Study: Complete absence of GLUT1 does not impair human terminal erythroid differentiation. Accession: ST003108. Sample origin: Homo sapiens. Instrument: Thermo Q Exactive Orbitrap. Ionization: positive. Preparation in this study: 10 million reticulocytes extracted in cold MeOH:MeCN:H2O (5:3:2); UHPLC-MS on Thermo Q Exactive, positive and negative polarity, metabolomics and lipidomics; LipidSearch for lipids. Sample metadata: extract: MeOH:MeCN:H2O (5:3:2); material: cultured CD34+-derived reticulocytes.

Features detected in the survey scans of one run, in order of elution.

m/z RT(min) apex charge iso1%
227.9826 4.01 4.2e4 - -
137.9642 4.01 2.3e5 - -
79.9974 4.01 2.0e5 - -
68.4959 4.01 1.8e5 - -
152.4774 4.01 1.8e5 - -
157.9738 4.01 1.8e5 - -
68.4905 4.01 1.4e5 - -
193.9889 4.01 1.4e5 - -
101.0120 4.01 1.2e5 - -
96.0114 4.01 1.1e5 - -
130.9330 4.01 8.3e4 - -
172.8624 4.01 7.2e4 - -
118.9429 4.01 7.0e4 - -
117.9802 4.01 7.0e4 - -
127.4573 4.01 6.1e4 - -
179.9906 4.01 5.5e4 - -
125.9566 4.01 5.4e4 - -
454.6932 4.01 5.3e4 - -
67.9358 4.01 5.0e4 - -
152.9724 4.01 4.7e4 - -
78.4997 4.02 2.3e5 - -
105.9541 4.02 1.5e5 - -
86.0071 4.02 1.5e5 - -
123.9645 4.02 1.4e5 - -
152.9624 4.02 1.1e5 - -
124.9777 4.02 1.1e5 - -
110.9410 4.02 1.1e5 - -
127.9755 4.02 1.0e5 - -
109.9697 4.02 9.5e4 - -
155.9669 4.02 9.1e4 - -
83.4986 4.02 7.5e4 - -
167.9442 4.02 7.4e4 - -
132.9776 4.02 7.0e4 - -
250.3845 4.02 6.8e4 - -
281.8563 4.02 6.3e4 - -
245.8548 4.02 6.3e4 - -
123.9698 4.02 6.1e4 - -
404.8154 4.02 5.0e4 - -
392.2869 4.02 4.9e4 - -
121.9569 4.02 6.7e4 - -
102.5360 4.02 4.4e4 - -
166.9907 4.03 1.9e5 - -
90.9483 4.03 9.4e4 - -
273.0907 4.03 5.0e4 - -
66.9517 4.03 4.7e4 - -
137.9983 4.03 4.6e4 - -
118.9601 4.03 4.6e4 - -
147.9450 4.03 3.7e4 - -
109.9620 4.03 1.1e5 - -
128.9707 4.03 7.2e4 - -
252.4003 4.03 4.5e4 - -
159.0062 4.03 3.7e4 - -
142.9666 4.04 1.5e5 - -
102.0135 4.04 8.7e4 - -
166.9829 4.04 8.1e4 - -
366.7974 4.04 7.4e4 - -
251.9287 4.04 7.0e4 - -
124.9676 4.04 6.7e4 - -
135.9274 4.04 6.1e4 - -
89.5300 4.04 4.3e4 - -
161.9695 4.04 1.5e5 - -
225.8891 4.04 8.8e4 - -
85.9462 4.04 8.5e4 - -
96.9724 4.04 7.5e4 - -
136.9664 4.04 5.8e4 - -
83.9305 4.05 6.6e4 - -
95.0444 4.05 5.1e4 - -
217.8598 4.05 4.1e4 - -
80.9962 4.05 3.6e4 - -
110.9536 4.05 1.6e5 - -
101.0121 4.05 7.6e4 - -
125.4717 4.05 6.0e4 - -
267.9009 4.05 4.5e4 - -
94.9662 4.05 3.3e4 - -
85.0404 4.06 1.5e5 - -
122.0716 4.06 1.1e5 - -
206.9382 4.06 4.8e4 - -
137.9229 4.06 3.2e4 - -
77.5011 4.07 1.9e5 - -
117.9670 4.07 9.9e4 - -
168.9986 4.07 5.9e4 - -
120.9652 4.07 4.4e4 - -
102.9549 4.07 4.0e4 - -
151.9407 4.07 3.3e4 - -
98.0165 4.07 8.3e4 - -
190.9930 4.07 6.5e4 - -
243.8835 4.07 3.1e4 - -
122.9643 4.08 1.9e5 - -
224.8815 4.08 4.0e4 - -
306.8935 4.08 3.4e4 - -
125.9864 4.09 2.5e5 - -
87.5062 4.09 1.0e5 - -
215.4596 4.09 5.8e4 - -
137.4827 4.09 4.6e4 - -
148.9532 4.09 3.8e4 - -
123.9486 4.09 4.2e4 - -
88.0049 4.10 2.2e5 - -
84.9952 4.10 3.4e4 - -
70.9587 4.10 3.0e4 - -
101.0121 4.11 5.9e4 - -
66.4917 4.11 4.3e4 - -
149.9665 4.11 4.2e4 - -
184.8628 4.11 3.4e4 - -
238.4622 4.11 2.3e4 - -
121.9718 4.11 9.1e4 - -
311.4531 4.11 7.9e4 - -
135.9700 4.11 7.1e4 - -
255.9386 4.11 2.9e4 - -
196.9934 4.11 2.2e4 - -
171.9928 4.12 2.5e5 - -
199.9877 4.12 2.5e5 - -
301.4738 4.12 9.1e4 - -
145.9297 4.12 6.7e4 - -
136.4626 4.12 5.0e4 - -
211.9405 4.12 4.4e4 - -
159.9618 4.12 4.4e4 - -
234.9331 4.12 4.1e4 - -
234.9471 4.12 3.3e4 - -
313.9285 4.12 3.0e4 - -
191.9345 4.12 2.5e4 - -
69.9945 4.12 1.8e5 - -
204.0866 4.12 3.4e4 - -
254.0834 4.12 2.8e4 - -
316.7967 4.12 2.2e4 - -
136.0618 4.13 1.8e5 - -
208.9437 4.13 4.6e4 - -
261.4908 4.13 3.3e4 - -
116.9766 4.13 3.1e4 - -
108.5179 4.13 3.0e4 - -
348.9467 4.13 5.5e4 - -
177.0644 4.13 4.8e4 - -
345.8933 4.13 4.5e4 - -
271.9163 4.13 3.5e4 - -
152.9775 4.13 3.2e4 - -
213.8888 4.13 2.7e4 - -
156.9660 4.14 1.2e5 - -
69.4960 4.14 9.9e4 - -
263.8648 4.14 3.0e4 - -
195.9303 4.14 2.1e4 - -
169.9974 4.15 2.3e4 - -
97.9919 4.15 1.8e4 - -
133.9747 4.16 1.1e5 - -
203.9517 4.16 2.6e4 - -
118.9601 4.16 2.2e4 - -
125.9572 4.16 1.7e4 - -
127.4721 4.17 2.0e4 - -
114.9485 4.17 1.9e4 - -
210.9326 4.17 2.3e4 - -
141.0911 4.17 1.7e4 - -
184.8630 4.17 1.6e4 - -
328.4334 4.18 5.8e4 - -
337.4387 4.18 3.8e4 - -
267.8311 4.18 2.1e4 - -
254.0836 4.18 2.1e4 - -
137.9229 4.18 1.8e4 - -
171.1379 4.18 1.6e4 - -
236.9384 4.19 7.5e4 - -
295.8963 4.19 2.0e4 - -
100.9574 4.20 4.8e4 - -
159.9650 4.20 4.4e4 - -
608.0881 4.20 1.9e4 - -
295.1100 4.20 1.9e4 - -
171.1015 4.20 1.6e4 - -
87.5063 4.21 9.8e4 - -
606.9193 4.21 8.3e4 - -
160.9724 4.21 3.6e4 - -
405.0090 4.21 1.9e4 - -
238.9274 4.21 1.8e4 - -
88.9691 4.22 2.3e4 - -
212.9569 4.23 1.7e4 - -
152.9774 4.24 1.6e4 - -
261.9940 4.24 1.4e4 - -
462.1460 4.24 2.1e4 - -
607.9214 4.24 1.6e4 - -
74.0331 4.24 1.6e4 - -
95.0444 4.24 1.5e4 - -
117.9351 4.25 9.3e4 - -
85.0404 4.25 6.4e4 - -
280.9605 4.25 6.1e4 - -
100.9575 4.25 2.8e4 - -
73.9384 4.25 1.3e4 - -
225.0427 4.25 1.2e4 - -
87.5061 4.26 7.8e4 - -
194.1175 4.26 1.6e4 - -
83.0395 4.26 1.7e4 - -
156.0768 4.28 1.5e4 - -
141.0851 4.29 3.5e4 - -
206.0667 4.29 1.2e4 - -
71.9303 4.29 1.1e4 - -
69.4960 4.30 2.9e4 - -
72.0287 4.30 1.4e4 - -
97.0289 4.30 1.3e4 - -
285.9169 4.30 1.2e4 - -
87.5064 4.31 8.4e4 - -
97.0766 4.32 1.5e4 - -
164.9949 4.32 1.5e4 - -
227.2003 4.32 1.3e4 - -
372.5445 4.32 1.2e4 - -
146.1651 4.32 1.2e4 - -
110.0604 4.32 1.1e4 - -
